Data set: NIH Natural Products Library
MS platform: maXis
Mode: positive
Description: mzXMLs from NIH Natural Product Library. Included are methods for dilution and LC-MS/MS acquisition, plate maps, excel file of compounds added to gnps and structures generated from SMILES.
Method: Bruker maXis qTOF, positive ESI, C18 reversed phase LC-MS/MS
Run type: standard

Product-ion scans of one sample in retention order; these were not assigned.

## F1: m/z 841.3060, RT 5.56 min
peak_list <- data.frame(masses = c(437.1934, 424.1617, 440.1450, 438.1943, 425.1664, 441.1534, 281.2353, 438.1606, 368.4292, 645.8541),
  heights = c(100, 82, 79, 63, 39, 33, 25, 23, 22, 21))

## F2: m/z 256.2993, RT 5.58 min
peak_list <- data.frame(masses = c(256.3011, 143.9258, 108.0919, 171.0790, 101.9533, 170.9749, 198.9175, 133.0692, 166.0711, 246.0717),
  heights = c(100, 46, 35, 35, 34, 34, 34, 30, 29, 20))

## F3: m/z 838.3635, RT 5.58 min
peak_list <- data.frame(masses = c(424.1626, 437.1949, 425.1643, 438.1991, 206.9808, 362.8539, 435.1836, 128.9619, 247.0842, 438.3156),
  heights = c(100, 78, 72, 55, 16, 14, 14, 13, 13, 13))

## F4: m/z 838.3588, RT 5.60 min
peak_list <- data.frame(masses = c(424.1623, 425.1685, 437.1935, 393.8531, 422.4246, 439.1992, 472.3274, 681.9795, 538.4069, 167.0833),
  heights = c(100, 44, 40, 26, 24, 24, 23, 23, 22, 21))

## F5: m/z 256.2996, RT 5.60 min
peak_list <- data.frame(masses = c(168.0804, 256.2999, 247.8640, 198.1044, 133.9086, 100.0312, 237.0981, 107.0887, 215.1023),
  heights = c(100, 87, 85, 81, 77, 69, 62, 60, 52))

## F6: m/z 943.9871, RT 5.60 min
peak_list <- data.frame(masses = c(424.1662, 425.1671, 426.1684, 449.3474, 540.3945, 638.2649, 943.9887, 537.3977, 581.0693, 424.8784),
  heights = c(100, 86, 52, 20, 18, 16, 16, 16, 16, 15))

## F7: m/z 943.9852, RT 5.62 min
peak_list <- data.frame(masses = c(425.1703, 424.1648, 943.9747, 426.1695, 468.0420, 425.2560, 320.9643, 428.2491, 539.4288, 539.4041),
  heights = c(100, 45, 31, 28, 22, 20, 18, 18, 17, 16))

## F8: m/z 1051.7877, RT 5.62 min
peak_list <- data.frame(masses = c(537.3949, 539.3963, 538.3939, 524.1130, 694.6521, 399.1994, 447.2362, 829.4273, 369.2018, 469.2355),
  heights = c(100, 12, 10, 10, 9, 8, 8, 8, 7, 7))

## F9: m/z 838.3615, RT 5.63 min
peak_list <- data.frame(masses = c(424.1624, 425.1721, 226.9487, 360.2166, 522.7515, 621.8493, 229.8996, 437.1883, 627.9988, 156.9462),
  heights = c(100, 31, 21, 20, 20, 19, 19, 19, 19, 18))

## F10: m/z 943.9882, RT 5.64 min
peak_list <- data.frame(masses = c(424.1649, 425.1637, 426.1639, 465.9001, 537.3812, 252.9756, 427.1709, 522.7377, 426.0072, 665.0483),
  heights = c(100, 78, 58, 44, 40, 36, 36, 36, 35, 35))

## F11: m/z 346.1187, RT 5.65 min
peak_list <- data.frame(masses = c(258.0766, 273.1046, 138.9929, 240.2373, 266.0786, 259.0760, 231.0870, 291.1203, 147.1190, 274.1085),
  heights = c(100, 42, 40, 39, 39, 38, 32, 32, 31, 31))

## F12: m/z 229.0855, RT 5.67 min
peak_list <- data.frame(masses = c(151.0370, 183.0989, 131.0724, 105.0361, 104.0255, 181.0713, 226.1576, 171.1023, 155.0766, 104.0499),
  heights = c(100, 52, 43, 34, 32, 31, 26, 25, 23, 14))

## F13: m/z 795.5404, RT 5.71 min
peak_list <- data.frame(masses = c(795.5397, 232.1895, 429.2183, 259.1411, 116.0766, 557.4412, 239.0725, 339.1889, 310.1545, 107.9058),
  heights = c(100, 20, 19, 18, 17, 15, 15, 15, 13, 13))

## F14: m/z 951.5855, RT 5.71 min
peak_list <- data.frame(masses = c(537.4006, 440.1574, 240.8947, 438.2001, 677.8531, 135.0070, 197.0803, 407.1596, 538.5311, 265.9778),
  heights = c(100, 73, 52, 44, 42, 41, 39, 38, 38, 38))

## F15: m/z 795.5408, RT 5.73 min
peak_list <- data.frame(masses = c(795.5432, 172.1218, 537.4014, 575.6935, 414.1854, 134.9769, 337.1807, 133.9898, 310.1668, 135.0024),
  heights = c(100, 12, 12, 11, 11, 11, 11, 10, 10, 10))

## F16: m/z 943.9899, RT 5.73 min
peak_list <- data.frame(masses = c(424.1681, 537.3961, 429.1305, 542.2002, 433.1970, 425.1721, 740.4033, 387.8287, 808.7502, 538.3840),
  heights = c(100, 51, 40, 33, 29, 28, 28, 27, 27, 26))

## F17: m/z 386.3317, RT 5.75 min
peak_list <- data.frame(masses = c(257.1093, 258.1121, 275.1222, 242.0833, 275.0892, 161.8078, 95.0855, 303.1233, 244.0993, 256.9510),
  heights = c(100, 64, 54, 26, 23, 23, 22, 21, 20, 19))

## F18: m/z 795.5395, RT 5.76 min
peak_list <- data.frame(masses = c(795.5405, 282.2040, 311.1670, 159.9574, 476.1236, 408.1728, 460.2079, 499.2851, 591.3421, 324.1667),
  heights = c(100, 13, 12, 11, 11, 11, 11, 10, 10, 10))

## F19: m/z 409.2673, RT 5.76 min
peak_list <- data.frame(masses = c(155.0717, 308.8258, 144.0810, 306.2186, 206.1255, 343.1640, 99.0977, 347.1537, 189.0581, 244.9489),
  heights = c(100, 90, 85, 85, 67, 65, 60, 60, 56, 56))

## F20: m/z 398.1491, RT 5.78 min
peak_list <- data.frame(masses = c(273.1043, 258.0827, 291.1209, 296.2944, 242.0801, 319.0976, 209.1136, 338.8894, 259.0865, 308.8117),
  heights = c(100, 82, 69, 69, 51, 47, 32, 27, 26, 26))

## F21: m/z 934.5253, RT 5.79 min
peak_list <- data.frame(masses = c(420.1349, 421.1393, 424.1638, 538.3769, 417.2368, 537.4059, 354.9321, 120.9920, 288.9236, 343.1327),
  heights = c(100, 46, 25, 22, 14, 14, 13, 12, 12, 12))

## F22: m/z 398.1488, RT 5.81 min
peak_list <- data.frame(masses = c(296.2958, 273.1025, 300.2751, 258.0817, 193.9441, 242.0856, 171.0322, 274.1019, 291.1199, 229.0734),
  heights = c(100, 30, 22, 20, 20, 20, 18, 18, 18, 18))

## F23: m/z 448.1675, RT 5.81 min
peak_list <- data.frame(masses = c(319.0934, 272.0991, 304.0713, 337.1030, 276.0760, 257.0704, 340.1183, 299.2482, 337.1554, 219.1081),
  heights = c(100, 66, 57, 52, 31, 27, 23, 20, 20, 18))

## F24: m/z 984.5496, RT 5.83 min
peak_list <- data.frame(masses = c(470.1540, 471.1580, 472.1516, 537.3875, 670.9279, 471.1020, 532.8241, 133.9800, 464.8439, 473.1496),
  heights = c(100, 45, 16, 12, 9, 9, 9, 9, 8, 8))

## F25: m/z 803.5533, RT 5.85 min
peak_list <- data.frame(masses = c(537.3945, 538.3966, 539.3942, 343.1264, 336.9254, 536.0269, 507.9552, 164.9141, 288.9242, 431.2034),
  heights = c(100, 23, 13, 5, 5, 5, 5, 5, 5, 5))

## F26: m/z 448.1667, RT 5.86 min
peak_list <- data.frame(masses = c(319.0914, 320.0951, 293.2298, 321.0786, 304.0652, 448.1713, 126.1456, 337.1301, 289.0426, 301.0380),
  heights = c(100, 34, 30, 30, 26, 26, 25, 23, 21, 21))

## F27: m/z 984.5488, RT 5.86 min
peak_list <- data.frame(masses = c(470.1535, 458.7368, 303.1897, 311.0056, 756.7677, 539.4144, 263.0779, 350.9172, 321.1214, 471.1583),
  heights = c(100, 33, 24, 24, 24, 22, 21, 21, 20, 20))

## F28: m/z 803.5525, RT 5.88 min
peak_list <- data.frame(masses = c(537.3967, 538.3934, 339.2679, 283.1049, 437.8668, 493.3185, 132.9915, 477.8680, 553.9661, 336.1372),
  heights = c(100, 20, 14, 14, 14, 14, 12, 12, 12, 12))

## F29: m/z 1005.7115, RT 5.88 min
peak_list <- data.frame(masses = c(537.3961, 538.3967, 539.3965),
  heights = c(100, 40, 10))

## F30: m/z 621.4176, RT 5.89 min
peak_list <- data.frame(masses = c(621.4245, 493.3194, 154.1367, 111.0736, 255.1523, 259.1866, 242.9584, 236.1096, 537.3983, 609.4407),
  heights = c(100, 35, 23, 20, 19, 19, 17, 16, 16, 15))

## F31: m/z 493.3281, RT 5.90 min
peak_list <- data.frame(masses = c(493.3306, 449.3420, 135.0953, 417.3235, 271.1940, 139.9498, 475.3565, 287.1613, 220.9270, 476.3116),
  heights = c(100, 7, 6, 6, 5, 5, 5, 5, 5, 5))

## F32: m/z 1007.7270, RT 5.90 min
peak_list <- data.frame(masses = c(537.3964, 538.4000, 539.3976),
  heights = c(100, 37, 12))

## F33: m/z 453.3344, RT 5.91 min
peak_list <- data.frame(masses = c(389.3218, 171.1106, 105.0710, 453.3410, 199.1525, 184.1351, 227.1428, 147.0855, 107.0901, 190.1740),
  heights = c(100, 89, 78, 78, 73, 61, 61, 54, 53, 53))

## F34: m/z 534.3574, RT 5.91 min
peak_list <- data.frame(masses = c(493.3306, 494.3327, 495.3312),
  heights = c(100, 32, 10))

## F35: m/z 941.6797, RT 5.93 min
peak_list <- data.frame(masses = c(471.3471, 453.3364, 303.1954, 435.3288, 259.1695, 203.1819, 201.1653, 436.3300, 472.3454, 245.1565),
  heights = c(100, 97, 55, 50, 45, 40, 33, 32, 31, 31))

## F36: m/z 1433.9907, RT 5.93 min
peak_list <- data.frame(masses = c(493.3319, 494.3371, 495.3345, 226.9670, 249.1162, 260.9325, 483.2867, 405.4796, 493.1548, 538.4168),
  heights = c(100, 40, 14, 8, 8, 8, 8, 7, 7, 7))

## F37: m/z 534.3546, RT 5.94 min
peak_list <- data.frame(masses = c(493.3313, 494.3361, 495.3351, 449.3371, 105.0037, 497.2827),
  heights = c(100, 35, 10, 4, 4, 4))

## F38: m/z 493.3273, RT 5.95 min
peak_list <- data.frame(masses = c(493.3338, 491.3078, 432.3493, 457.0507, 217.1126, 406.2374, 315.2850, 356.9645, 369.3896, 244.1776),
  heights = c(100, 16, 9, 9, 8, 8, 8, 8, 8, 7))

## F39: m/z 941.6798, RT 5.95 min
peak_list <- data.frame(masses = c(424.1678, 425.3509, 426.9080, 236.9084, 509.3291, 558.0535, 876.6594, 409.3481, 112.9630, 698.9189),
  heights = c(100, 40, 29, 27, 26, 26, 26, 26, 25, 25))

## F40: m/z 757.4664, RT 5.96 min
peak_list <- data.frame(masses = c(757.4741, 371.1972, 650.2533, 734.1472, 390.2635, 324.6981, 371.1677, 691.7081, 327.9266, 289.1669),
  heights = c(100, 20, 19, 19, 18, 17, 17, 17, 16, 16))

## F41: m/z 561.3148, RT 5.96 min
peak_list <- data.frame(masses = c(407.1726, 198.1019, 324.3897, 256.1164, 242.9259, 371.1781, 493.3262, 494.3268, 195.0436, 288.9176),
  heights = c(100, 96, 88, 85, 77, 77, 77, 71, 69, 65))

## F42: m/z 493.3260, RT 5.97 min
peak_list <- data.frame(masses = c(491.3159, 493.3319, 419.1793, 407.1846, 147.0082, 448.3311, 289.3237, 295.1484, 365.1318, 133.0626),
  heights = c(100, 69, 49, 40, 34, 29, 28, 27, 27, 26))

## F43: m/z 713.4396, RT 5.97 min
peak_list <- data.frame(masses = c(713.4463, 257.1398, 626.2551, 465.1836, 545.6772, 408.1932, 312.8547, 433.1358, 183.1021, 230.1262),
  heights = c(100, 9, 9, 8, 8, 8, 7, 7, 7, 7))

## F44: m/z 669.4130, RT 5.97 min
peak_list <- data.frame(masses = c(669.4216, 407.1876, 199.0947, 303.1517, 537.3832, 557.3014, 331.1701, 244.8934, 283.2588, 629.6714),
  heights = c(100, 7, 6, 6, 5, 5, 5, 5, 5, 4))

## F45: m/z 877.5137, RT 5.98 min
peak_list <- data.frame(masses = c(407.1853, 408.1883, 537.4059, 361.1748, 129.8361, 319.9777, 306.2054, 454.8280, 341.0591, 413.2229),
  heights = c(100, 57, 36, 18, 18, 18, 16, 15, 14, 14))

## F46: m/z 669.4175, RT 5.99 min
peak_list <- data.frame(masses = c(669.4233, 537.3909, 107.9721, 135.0073, 127.0369, 169.0729, 345.0253, 155.0546, 278.2365, 171.0608),
  heights = c(100, 18, 12, 10, 10, 10, 10, 10, 9, 9))

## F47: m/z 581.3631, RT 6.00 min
peak_list <- data.frame(masses = c(581.3664, 199.1031, 331.1799, 300.8723, 170.0992, 169.0806, 351.1410, 294.1746, 371.1548, 239.8891),
  heights = c(100, 11, 10, 8, 7, 7, 7, 7, 6, 6))

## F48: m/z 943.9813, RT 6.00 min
peak_list <- data.frame(masses = c(537.4041, 539.4099, 123.1570, 390.1847, 538.9985, 723.0854, 344.0242, 470.1503, 409.9199, 434.3253),
  heights = c(100, 52, 50, 50, 49, 49, 48, 46, 42, 42))

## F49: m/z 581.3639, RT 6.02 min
peak_list <- data.frame(masses = c(581.3654, 171.0616, 331.1721, 173.0685, 243.1167, 188.0689, 240.9659, 389.3945, 155.0623, 202.0824),
  heights = c(100, 9, 6, 6, 5, 5, 5, 5, 5, 5))

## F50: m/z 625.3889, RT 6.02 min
peak_list <- data.frame(masses = c(625.3980, 135.0002, 538.4020, 372.1636, 158.9723, 215.0879, 618.6917, 535.2479, 515.0712, 380.6973),
  heights = c(100, 21, 18, 18, 17, 16, 16, 15, 14, 14))

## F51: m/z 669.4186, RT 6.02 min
peak_list <- data.frame(masses = c(669.4156, 537.3964, 220.0843, 501.8508, 538.3928, 237.1685, 436.2349, 667.4680, 107.9679, 585.9971),
  heights = c(100, 39, 28, 28, 24, 22, 22, 21, 21, 19))

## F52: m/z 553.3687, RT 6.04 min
peak_list <- data.frame(masses = c(313.1791, 550.3127, 182.0906, 375.8047, 371.1699, 493.2988, 269.0837, 403.1819, 362.1494, 240.0955),
  heights = c(100, 60, 59, 56, 53, 53, 51, 48, 42, 41))

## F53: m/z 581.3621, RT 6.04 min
peak_list <- data.frame(masses = c(581.3679, 162.9696, 576.9890, 467.2888, 561.3959, 288.1363, 169.0831, 371.1584, 494.3172, 374.2130),
  heights = c(100, 34, 32, 30, 28, 28, 27, 26, 26, 25))

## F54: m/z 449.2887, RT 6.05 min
peak_list <- data.frame(masses = c(449.2854, 243.1055, 259.0932, 337.1501, 95.0080, 236.9939, 311.2161, 128.1496, 183.0480, 330.1862),
  heights = c(100, 23, 17, 16, 15, 15, 15, 14, 13, 13))

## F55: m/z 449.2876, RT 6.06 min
peak_list <- data.frame(masses = c(449.2899, 255.0000, 266.7512, 272.3420, 162.9874, 188.0580, 446.9417, 127.0395, 215.0906, 330.0488),
  heights = c(100, 41, 25, 23, 23, 22, 21, 21, 20, 20))

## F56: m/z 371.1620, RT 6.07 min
peak_list <- data.frame(masses = c(371.1600, 161.1429, 167.1477, 324.3069, 338.3003, 325.3902, 121.0982, 105.0696, 107.9658, 139.1126),
  heights = c(100, 42, 42, 40, 39, 37, 34, 32, 32, 32))

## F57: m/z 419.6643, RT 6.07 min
peak_list <- data.frame(masses = c(332.1225, 369.1749, 382.6805, 333.1382, 205.0841, 317.1073, 329.1347, 334.1182, 408.1807, 196.1066),
  heights = c(100, 64, 55, 54, 52, 52, 52, 51, 51, 48))

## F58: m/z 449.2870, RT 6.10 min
peak_list <- data.frame(masses = c(212.1349, 365.1572, 383.1620, 151.0752, 363.0699, 401.1618, 229.0732, 351.1403, 420.1722, 144.9303),
  heights = c(100, 100, 85, 79, 75, 75, 74, 72, 72, 70))

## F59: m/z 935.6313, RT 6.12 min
peak_list <- data.frame(masses = c(421.2329, 321.1431, 422.2341, 424.1624, 146.9830, 420.1750, 419.1911, 421.1818, 133.8487, 215.1343),
  heights = c(100, 19, 18, 16, 11, 10, 10, 9, 7, 6))

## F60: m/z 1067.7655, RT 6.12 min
peak_list <- data.frame(masses = c(553.3809, 554.3918, 555.3735, 678.8176, 288.9205, 422.2199, 826.5120, 482.1445, 344.0865, 165.9301),
  heights = c(100, 59, 58, 44, 42, 42, 41, 40, 39, 38))

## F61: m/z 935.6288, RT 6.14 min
peak_list <- data.frame(masses = c(424.1647, 420.1855, 421.2340, 419.1836, 537.3815, 321.1467, 221.0390, 422.2362, 421.1574, 330.0668),
  heights = c(100, 94, 83, 68, 50, 41, 38, 36, 32, 30))

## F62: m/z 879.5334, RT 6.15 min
peak_list <- data.frame(masses = c(365.1346, 537.3862, 366.1443, 538.4024, 357.1506, 451.6792, 251.1303, 362.1683, 389.1472, 861.9530),
  heights = c(100, 28, 19, 14, 11, 11, 11, 11, 11, 10))

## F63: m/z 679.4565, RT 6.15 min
peak_list <- data.frame(masses = c(679.4543, 537.3820, 357.1520, 445.8230, 673.4460, 332.1311, 663.0432, 360.8930, 373.1510, 407.1920),
  heights = c(100, 42, 34, 27, 25, 23, 23, 22, 22, 22))

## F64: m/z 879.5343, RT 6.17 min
peak_list <- data.frame(masses = c(365.1390, 537.3939, 366.1366, 538.3932, 217.9871, 158.9699, 188.1563, 243.1645, 447.9604, 507.8607),
  heights = c(100, 38, 20, 15, 11, 10, 10, 9, 9, 8))

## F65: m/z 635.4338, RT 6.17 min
peak_list <- data.frame(masses = c(635.4292, 251.1714, 315.1857, 466.4373, 220.9296, 231.9532, 373.8935, 496.1021, 226.1399, 593.1397),
  heights = c(100, 27, 26, 24, 23, 23, 23, 23, 22, 21))

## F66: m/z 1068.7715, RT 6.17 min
peak_list <- data.frame(masses = c(553.3812, 554.3899, 555.3855, 437.2332, 145.1007, 371.1678, 545.1239, 898.5792, 313.1814, 424.1731),
  heights = c(100, 35, 24, 18, 17, 16, 16, 16, 16, 16))

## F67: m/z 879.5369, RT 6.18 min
peak_list <- data.frame(masses = c(365.1372, 366.1396, 537.3912, 538.3996, 236.9814, 385.1898, 357.1442, 111.1173, 463.0602, 331.6884),
  heights = c(100, 26, 21, 19, 12, 12, 12, 10, 10, 9))

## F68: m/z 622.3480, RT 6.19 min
peak_list <- data.frame(masses = c(537.3947, 174.0940, 182.1902, 372.1820, 579.3268, 338.1791, 209.1338, 177.1161, 274.2039, 400.2734),
  heights = c(100, 80, 78, 58, 58, 56, 52, 47, 47, 45))

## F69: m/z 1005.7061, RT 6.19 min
peak_list <- data.frame(masses = c(537.3915, 538.4046, 457.1518, 540.1950, 369.2089, 802.8182, 309.9110, 662.2997, 345.8978, 644.3477),
  heights = c(100, 25, 19, 16, 15, 14, 12, 12, 12, 11))

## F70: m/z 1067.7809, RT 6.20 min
peak_list <- data.frame(masses = c(553.3827, 554.3768, 313.1833, 537.3887, 555.3642, 518.5593, 543.0853, 1028.1357, 296.3047, 228.1254),
  heights = c(100, 87, 77, 37, 27, 26, 26, 25, 24, 23))

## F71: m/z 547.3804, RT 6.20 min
peak_list <- data.frame(masses = c(547.3828, 358.3940, 162.9466, 410.3102, 478.9071, 350.2012, 383.1474, 199.1561, 317.2097, 411.0442),
  heights = c(100, 21, 19, 18, 18, 17, 15, 14, 14, 14))

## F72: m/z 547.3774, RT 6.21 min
peak_list <- data.frame(masses = c(547.3720, 295.1237, 200.9548, 222.9068, 95.0854, 272.0952, 544.6631, 318.3839, 489.2717, 251.8685),
  heights = c(100, 23, 20, 20, 20, 20, 20, 19, 19, 18))

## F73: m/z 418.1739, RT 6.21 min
peak_list <- data.frame(masses = c(289.0998, 274.0684, 335.1125, 232.1014, 240.9810, 257.0721, 317.0851, 157.0283, 285.8633, 232.0741),
  heights = c(100, 37, 32, 25, 25, 25, 25, 24, 24, 23))

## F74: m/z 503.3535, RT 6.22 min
peak_list <- data.frame(masses = c(503.3571, 398.6582, 474.2491, 430.3969, 421.1242, 419.1879, 437.2492, 135.0000, 176.9995, 281.0582),
  heights = c(100, 22, 21, 19, 18, 17, 17, 17, 15, 15))

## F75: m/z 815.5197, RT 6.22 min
peak_list <- data.frame(masses = c(815.5093, 538.4183, 729.4073, 537.3887, 234.9970, 499.7742, 299.0791, 506.5063, 540.4167, 196.9349),
  heights = c(100, 38, 23, 20, 17, 17, 15, 15, 15, 14))

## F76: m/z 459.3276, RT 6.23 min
peak_list <- data.frame(masses = c(459.3340, 456.3311, 250.7328, 282.9668, 261.2953, 197.1234, 336.1581, 395.0938, 165.0876, 349.2817),
  heights = c(100, 15, 14, 14, 14, 13, 13, 13, 13, 13))

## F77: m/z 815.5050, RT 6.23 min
peak_list <- data.frame(masses = c(815.5064, 537.3929, 424.4391, 193.9051, 681.0693, 297.2372, 540.3845, 239.0201, 299.1446, 468.8900),
  heights = c(100, 38, 31, 23, 22, 22, 22, 21, 21, 21))

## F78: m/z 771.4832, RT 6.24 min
peak_list <- data.frame(masses = c(771.4834, 172.1218, 208.9064, 485.4931, 179.0070, 705.6682, 155.0667, 451.1458, 371.1579, 641.0225),
  heights = c(100, 23, 20, 20, 19, 18, 18, 18, 17, 16))

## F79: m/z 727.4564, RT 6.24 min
peak_list <- data.frame(masses = c(727.4583, 213.1100, 356.8395, 565.4769, 610.3334, 641.3561, 248.7230, 249.2161, 385.1758, 627.3597),
  heights = c(100, 21, 16, 15, 15, 15, 15, 14, 14, 14))

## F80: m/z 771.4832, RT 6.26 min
peak_list <- data.frame(masses = c(771.4854, 371.1697, 535.1328, 128.9484, 169.0804, 375.2531, 502.0510, 399.8915, 226.9516, 301.1378),
  heights = c(100, 17, 15, 14, 14, 13, 13, 12, 12, 12))

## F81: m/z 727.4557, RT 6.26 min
peak_list <- data.frame(masses = c(727.4649, 375.2145, 463.2575, 641.3525, 668.4452, 469.2008, 199.0916, 347.1600, 688.2252, 270.3224),
  heights = c(100, 12, 11, 8, 8, 8, 7, 7, 6, 6))

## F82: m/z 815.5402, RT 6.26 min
peak_list <- data.frame(masses = c(537.3949, 538.4011, 539.3914, 815.5287, 301.1453, 370.2233, 540.4045),
  heights = c(100, 37, 13, 7, 7, 5, 4))

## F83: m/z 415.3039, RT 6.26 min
peak_list <- data.frame(masses = c(415.3035, 112.1393, 216.9949, 215.1693, 316.7953, 159.0777, 256.8874, 331.1524, 404.1934, 243.1488),
  heights = c(100, 45, 42, 40, 35, 28, 26, 26, 26, 25))

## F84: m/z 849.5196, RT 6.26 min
peak_list <- data.frame(masses = c(538.3952, 537.3950, 371.1680, 495.2644, 274.0591, 539.4290, 416.0145, 337.1188, 198.1548, 315.0866),
  heights = c(100, 74, 69, 57, 48, 46, 45, 42, 41, 38))

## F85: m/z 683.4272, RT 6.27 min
peak_list <- data.frame(masses = c(683.4329, 597.3209, 419.2096, 444.4624, 405.1604, 215.0905, 331.0111, 611.3669, 259.1252, 477.1102),
  heights = c(100, 18, 9, 8, 7, 7, 7, 7, 6, 6))

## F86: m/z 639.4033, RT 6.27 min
peak_list <- data.frame(masses = c(639.4087, 104.8757, 530.2178, 243.1582, 500.8922, 211.1131, 243.1269, 215.0917, 303.1270, 362.2325),
  heights = c(100, 14, 14, 14, 14, 13, 12, 11, 11, 11))

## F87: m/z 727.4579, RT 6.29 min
peak_list <- data.frame(masses = c(727.4578, 216.1044, 302.1469, 440.0673, 199.0923, 538.4221, 123.0375, 186.0951, 537.4252, 599.1550),
  heights = c(100, 23, 13, 11, 10, 10, 9, 9, 9, 8))

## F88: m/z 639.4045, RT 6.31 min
peak_list <- data.frame(masses = c(639.4078, 171.0644, 391.1860, 538.4011, 303.1438, 200.1148, 199.0519, 524.5858, 258.1485, 271.1489),
  heights = c(100, 7, 5, 5, 5, 4, 4, 4, 4, 4))

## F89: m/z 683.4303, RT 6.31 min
peak_list <- data.frame(masses = c(683.4317, 303.1403, 173.0786, 126.0715, 171.0605, 304.0836, 216.0925, 131.0062, 372.1744, 581.5815),
  heights = c(100, 16, 15, 13, 12, 12, 10, 10, 10, 10))

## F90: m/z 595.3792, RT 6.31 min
peak_list <- data.frame(masses = c(595.3821, 509.2649, 171.0656, 155.0765, 244.1251, 492.4153, 310.2436, 469.2352, 283.0636, 331.1712),
  heights = c(100, 16, 12, 8, 8, 7, 7, 7, 7, 7))

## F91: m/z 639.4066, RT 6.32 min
peak_list <- data.frame(masses = c(639.4044, 215.0897, 287.1484, 199.0957, 207.1210, 554.3347, 553.3002, 415.4619, 127.0434, 303.1441),
  heights = c(100, 11, 10, 9, 8, 8, 7, 6, 6, 6))

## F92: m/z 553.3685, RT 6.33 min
peak_list <- data.frame(masses = c(551.3583, 553.3689, 215.0875, 465.2476, 199.0928, 218.0780, 329.3185, 172.0748, 401.2575, 288.1495),
  heights = c(100, 24, 16, 15, 11, 11, 11, 9, 9, 9))

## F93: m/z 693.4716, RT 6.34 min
peak_list <- data.frame(masses = c(693.4742, 526.2881, 290.9028, 201.0536, 313.2203, 302.1366, 631.9294, 347.1352, 135.1019, 482.3365),
  heights = c(100, 11, 10, 8, 8, 7, 7, 7, 7, 7))

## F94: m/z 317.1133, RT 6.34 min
peak_list <- data.frame(masses = c(234.9936, 195.1265, 126.9522, 127.9580, 105.0389, 182.9993, 225.1531, 243.1518, 110.9684, 198.9848),
  heights = c(100, 39, 36, 33, 32, 29, 26, 25, 15, 8))

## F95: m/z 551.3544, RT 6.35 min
peak_list <- data.frame(masses = c(551.3574, 199.0935, 466.2509, 111.0421, 525.1519, 156.0757, 465.2504, 287.1552, 481.2776, 322.0274),
  heights = c(100, 7, 7, 6, 6, 5, 4, 4, 4, 4))

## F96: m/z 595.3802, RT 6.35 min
peak_list <- data.frame(masses = c(595.3825, 509.2727, 170.0896, 183.0936, 331.1776, 144.9660, 592.3784, 593.3428, 569.5736, 127.0322),
  heights = c(100, 13, 11, 11, 10, 7, 6, 6, 6, 6))

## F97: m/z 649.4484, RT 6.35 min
peak_list <- data.frame(masses = c(649.4500, 311.2896, 481.2488, 339.7732, 246.8840, 139.0703, 393.2092, 402.7300, 532.9616, 537.3754),
  heights = c(100, 8, 7, 7, 6, 5, 5, 5, 5, 5))

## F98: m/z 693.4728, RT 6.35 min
peak_list <- data.frame(masses = c(693.4791, 375.2567, 488.9419, 402.2349, 371.1619, 508.7846, 362.8728, 453.7708, 537.3954, 691.7275),
  heights = c(100, 15, 14, 13, 12, 12, 11, 11, 11, 10))

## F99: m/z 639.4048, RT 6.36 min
peak_list <- data.frame(masses = c(639.4085, 139.0796, 128.9551, 490.8581, 156.0721, 283.2630, 217.0769, 403.1695, 127.0344, 169.0829),
  heights = c(100, 31, 24, 23, 22, 21, 20, 20, 19, 19))

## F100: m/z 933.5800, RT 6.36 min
peak_list <- data.frame(masses = c(537.3983, 538.4036, 539.4018, 419.1829, 420.1938, 424.1558, 540.4089, 421.2358, 421.3328, 424.1860),
  heights = c(100, 28, 21, 20, 12, 9, 9, 8, 8, 8))
